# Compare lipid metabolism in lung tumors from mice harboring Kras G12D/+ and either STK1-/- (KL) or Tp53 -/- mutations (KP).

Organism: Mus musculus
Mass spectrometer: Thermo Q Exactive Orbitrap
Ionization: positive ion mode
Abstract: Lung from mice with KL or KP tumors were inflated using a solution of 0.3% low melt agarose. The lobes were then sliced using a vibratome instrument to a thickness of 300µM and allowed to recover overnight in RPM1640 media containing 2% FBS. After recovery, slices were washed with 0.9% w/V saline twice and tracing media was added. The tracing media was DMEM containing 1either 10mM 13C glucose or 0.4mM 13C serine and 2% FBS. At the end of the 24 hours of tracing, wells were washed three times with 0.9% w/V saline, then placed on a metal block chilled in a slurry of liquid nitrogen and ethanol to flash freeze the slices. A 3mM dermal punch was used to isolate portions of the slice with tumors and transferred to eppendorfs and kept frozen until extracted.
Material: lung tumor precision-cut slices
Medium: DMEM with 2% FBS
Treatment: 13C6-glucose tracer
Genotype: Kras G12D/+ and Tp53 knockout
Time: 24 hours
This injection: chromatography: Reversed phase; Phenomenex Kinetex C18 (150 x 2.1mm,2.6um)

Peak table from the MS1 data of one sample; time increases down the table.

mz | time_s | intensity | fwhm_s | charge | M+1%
947.710 | 984 | 4.7e6 | 13 | - | -
907.754 | 984 | 3.3e6 | 19 | - | -
849.695 | 984 | 2.6e6 | 16 | - | -
922.726 | 984 | 2.1e6 | 24 | - | -
905.749 | 984 | 1.5e6 | 17 | - | -
963.685 | 984 | 1.3e6 | 10 | 1 | 69
687.624 | 984 | 1.2e6 | 7 | 1 | 35
949.715 | 984 | 1.1e6 | 12 | 1 | 35
806.723 | 985 | 4.5e6 | 16 | - | -
874.727 | 986 | 3.3e6 | 14 | 1 | 61
941.806 | 986 | 2.8e6 | 8 | - | -
807.727 | 986 | 2.4e6 | 15 | 1 | 33
842.768 | 986 | 2.0e6 | 19 | 1 | 37
850.698 | 986 | 1.5e6 | 15 | - | -
611.598 | 986 | 1.1e6 | 7 | - | -
891.780 | 987 | 1.9e6 | 38 | 1 | 66
877.739 | 987 | 1.4e6 | 13 | - | -
980.766 | 987 | 9.6e5 | 20 | 1 | 64
907.773 | 987 | 8.8e6 | 42 | 1 | 52
903.744 | 987 | 5.2e6 | 25 | - | -
863.747 | 987 | 4.0e6 | 22 | 1 | 60
924.750 | 987 | 1.8e6 | 16 | 1 | 38
958.793 | 987 | 1.2e6 | 14 | - | -
563.540 | 988 | 3.1e6 | 35 | 1 | 47
915.820 | 988 | 2.2e6 | 25 | - | -
861.800 | 988 | 2.1e6 | 19 | - | -
537.524 | 989 | 4.9e6 | 24 | 1 | 37
913.762 | 989 | 4.1e6 | 23 | 1 | 67
585.524 | 989 | 1.1e6 | 18 | 1 | 53
601.519 | 989 | 8.2e6 | 13 | - | -
841.765 | 989 | 3.3e6 | 20 | - | -
977.757 | 989 | 1.5e6 | 16 | 1 | 81
1478.001 | 990 | 1.3e6 | 12 | - | -
523.472 | 990 | 9.7e5 | 12 | - | -
774.666 | 991 | 1.1e6 | 8 | - | -
602.523 | 991 | 3.2e6 | 12 | 1 | 16
1471.039 | 992 | 6.6e6 | 12 | 1 | 102
1454.012 | 992 | 5.4e6 | 12 | 1 | 87
914.817 | 992 | 3.2e6 | 28 | - | -
1475.994 | 992 | 2.5e6 | 14 | 1 | 96
